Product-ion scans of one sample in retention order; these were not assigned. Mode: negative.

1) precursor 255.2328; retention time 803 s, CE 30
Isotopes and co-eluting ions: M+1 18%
87.008 7
255.232 999

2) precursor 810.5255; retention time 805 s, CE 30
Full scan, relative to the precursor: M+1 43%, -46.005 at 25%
140.013 92
226.142 80
265.218 304
269.250 274
279.233 999
283.263 150
305.250 227
542.711 93
545.763 89
728.523 196

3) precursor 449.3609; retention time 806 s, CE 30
59.014 254
75.986 92
93.959 72
367.357 999
408.673 80
449.363 219

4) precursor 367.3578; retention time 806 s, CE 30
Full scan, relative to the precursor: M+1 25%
367.237 7
367.358 999
367.455 6

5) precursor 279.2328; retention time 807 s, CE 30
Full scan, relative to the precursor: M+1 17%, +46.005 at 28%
59.014 101
80.650 87
83.390 98
120.568 95
126.281 83
127.359 81
279.233 999

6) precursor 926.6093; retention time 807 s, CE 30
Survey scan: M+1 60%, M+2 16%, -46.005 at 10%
116.003 60
141.017 999
281.249 107
367.775 73

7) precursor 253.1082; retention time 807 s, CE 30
171.103 211
209.154 999

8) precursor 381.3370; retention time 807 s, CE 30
172.399 147
219.438 155
297.039 129
381.336 999

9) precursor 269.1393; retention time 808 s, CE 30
141.817 999

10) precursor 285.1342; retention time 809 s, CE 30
59.014 999

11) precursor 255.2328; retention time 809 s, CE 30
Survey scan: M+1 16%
87.009 7
255.233 999

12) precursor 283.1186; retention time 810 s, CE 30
99.045 949
283.122 999

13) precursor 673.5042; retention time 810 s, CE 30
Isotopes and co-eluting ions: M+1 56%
87.040 270
172.102 308
225.186 999
225.852 292

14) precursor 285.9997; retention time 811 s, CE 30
59.014 999
214.799 296

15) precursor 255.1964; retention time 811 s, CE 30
255.123 8
255.162 11
255.198 93
255.232 999
255.259 18

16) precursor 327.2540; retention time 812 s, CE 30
50.047 192
59.014 530
92.979 183
247.923 216
327.257 999

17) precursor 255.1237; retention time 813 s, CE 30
173.117 567
255.123 999

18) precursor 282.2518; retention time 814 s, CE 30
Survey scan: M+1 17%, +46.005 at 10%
57.830 63
84.531 67
99.045 99
239.723 77
254.186 82
282.252 999

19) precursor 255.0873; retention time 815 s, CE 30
255.122 12
255.197 114
255.232 999
255.260 18

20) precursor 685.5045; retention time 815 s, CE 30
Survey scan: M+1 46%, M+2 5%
326.876 738
343.909 822
579.101 879
612.004 999

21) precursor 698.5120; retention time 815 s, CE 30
78.942 77
251.202 999
516.971 88

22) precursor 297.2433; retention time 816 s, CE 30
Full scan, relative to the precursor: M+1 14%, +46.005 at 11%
137.909 43
297.244 999

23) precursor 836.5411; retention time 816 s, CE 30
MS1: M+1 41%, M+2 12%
267.231 116
269.248 388
305.249 999
306.251 114
307.264 103
311.296 90
613.889 100
754.542 274
795.092 83

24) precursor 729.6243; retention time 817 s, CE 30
265.221 128
267.233 999
268.236 892
279.234 323
280.238 168
281.248 797
282.254 514
445.386 109

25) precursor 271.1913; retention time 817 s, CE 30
87.009 545
271.192 999

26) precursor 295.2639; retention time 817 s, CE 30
54.382 171
59.014 226
61.385 182
82.794 200
138.559 176
153.547 164
171.272 192
295.266 999

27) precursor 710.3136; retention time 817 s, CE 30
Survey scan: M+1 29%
221.880 999
263.247 923

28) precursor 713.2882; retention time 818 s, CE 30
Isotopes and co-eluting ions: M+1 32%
86.356 958
87.471 820
93.354 910
98.591 987
117.614 965
136.192 999
188.834 999

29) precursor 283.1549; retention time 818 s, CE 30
99.045 956
283.158 999

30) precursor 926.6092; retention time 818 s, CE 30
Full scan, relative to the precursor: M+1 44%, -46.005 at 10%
141.017 999
147.980 71
219.499 63

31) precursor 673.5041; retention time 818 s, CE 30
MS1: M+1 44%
297.032 860
365.777 999
417.241 868
605.220 936

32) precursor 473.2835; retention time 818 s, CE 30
52.007 78
59.014 191
61.974 72
143.071 80
276.719 80
473.284 999

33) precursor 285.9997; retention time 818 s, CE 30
59.014 999
103.134 222

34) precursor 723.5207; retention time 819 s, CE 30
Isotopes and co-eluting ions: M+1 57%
178.158 884
268.199 940
424.292 893
433.688 960
435.195 999
559.761 858

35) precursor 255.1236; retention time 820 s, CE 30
255.124 9
255.162 10
255.197 88
255.233 999
255.259 20

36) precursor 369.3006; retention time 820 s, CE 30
53.471 254
59.014 412
59.448 291
105.542 294
126.645 297
145.504 278
149.842 288
159.786 283
213.399 265
236.679 299
369.297 999

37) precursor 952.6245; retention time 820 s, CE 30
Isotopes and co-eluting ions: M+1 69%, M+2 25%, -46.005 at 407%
101.335 70
141.017 999
163.715 65
170.596 73
246.351 65
490.309 78

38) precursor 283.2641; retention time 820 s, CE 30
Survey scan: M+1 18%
83.050 7
283.264 999

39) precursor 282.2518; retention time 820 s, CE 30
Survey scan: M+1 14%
50.521 69
54.325 75
70.680 62
71.319 70
72.244 70
76.180 63
95.406 62
97.066 79
117.730 77
156.161 63
204.485 65
260.378 73
282.252 999

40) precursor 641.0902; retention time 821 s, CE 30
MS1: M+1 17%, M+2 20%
100.934 999
102.313 837
175.753 844
258.299 836
292.339 780

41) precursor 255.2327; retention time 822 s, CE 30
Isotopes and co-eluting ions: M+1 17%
87.009 6
255.233 999

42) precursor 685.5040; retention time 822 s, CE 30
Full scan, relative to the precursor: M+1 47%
78.884 807
117.963 993
142.288 827
567.743 999

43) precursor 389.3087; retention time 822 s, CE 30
59.014 999
97.066 87
287.762 53
374.194 55

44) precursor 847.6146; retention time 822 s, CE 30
267.233 445
268.236 482
269.237 536
281.250 666
282.251 999
283.259 643
294.870 401
295.266 556
296.265 530
303.235 678
489.593 449
560.529 448
773.583 580

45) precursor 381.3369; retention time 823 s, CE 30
103.853 791
136.528 999
155.549 847
236.670 937

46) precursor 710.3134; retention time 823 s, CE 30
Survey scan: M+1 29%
184.139 915
269.840 933
688.545 999

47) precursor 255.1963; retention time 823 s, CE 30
72.076 53
255.197 999

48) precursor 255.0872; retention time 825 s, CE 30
87.008 741
255.088 999

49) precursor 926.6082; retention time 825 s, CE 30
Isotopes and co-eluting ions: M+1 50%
141.017 999
301.216 192

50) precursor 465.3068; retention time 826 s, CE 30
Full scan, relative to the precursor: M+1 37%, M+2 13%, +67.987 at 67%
55.759 327
59.014 999
63.161 405
90.171 349
96.339 362
101.286 406
292.454 358
405.287 468

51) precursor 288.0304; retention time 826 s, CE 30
59.014 999
185.962 51
203.973 101
227.973 140
228.981 33

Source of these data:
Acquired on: Thermo Orbitrap ID-X Tribrid
Preparation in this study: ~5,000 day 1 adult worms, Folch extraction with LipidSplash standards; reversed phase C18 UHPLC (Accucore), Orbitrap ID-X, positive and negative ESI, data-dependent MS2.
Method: negative mode lipidomics, C18
Run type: pooled QC
Sample: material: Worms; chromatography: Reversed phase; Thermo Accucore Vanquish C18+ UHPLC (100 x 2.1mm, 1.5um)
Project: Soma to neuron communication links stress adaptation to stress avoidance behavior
